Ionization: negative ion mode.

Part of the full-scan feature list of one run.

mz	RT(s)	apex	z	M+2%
551.182	253	8.4e1	-	-
692.076	256	1.1e2	-	-
693.083	256	9.0e1	-	-
646.068	256	7.7e1	-	-
593.152	256	2.3e3	1	8
322.097	257	3.7e2	-	-
420.041	257	1.9e2	1	-
235.122	257	1.9e2	-	-
915.280	257	1.2e2	1	-
696.165	258	1.4e2	-	-
1249.326	258	7.7e1	-	-
581.195	259	1.5e2	-	-
753.229	262	4.4e2	1	12
419.137	266	8.4e1	-	-
739.216	267	1.0e2	1	-
480.068	271	1.5e3	1	17
1008.058	271	2.0e2	-	-
477.046	272	4.6e3	-	-
446.045	272	1.8e3	-	-
478.066	272	1.8e3	-	-
447.054	272	1.4e3	-	-
479.067	272	1.3e3	-	-
448.065	272	7.9e2	-	-
509.058	272	2.7e2	1	-
575.987	272	2.5e2	1	-
955.141	272	1.7e2	-	-
543.067	272	1.3e2	-	-
548.000	272	8.9e1	-	-
979.107	272	8.2e1	-	-
525.059	272	7.8e1	-	-
450.070	272	1.1e2	-	-
464.076	273	1.5e2	-	-
431.196	274	7.1e2	1	-
530.115	274	2.7e2	-	-
753.231	275	1.1e2	1	-
578.163	277	2.7e3	1	-
675.126	277	1.4e2	-	-
679.088	277	1.1e2	-	-
640.159	277	1.1e2	-	-
676.080	277	4.6e2	-	-
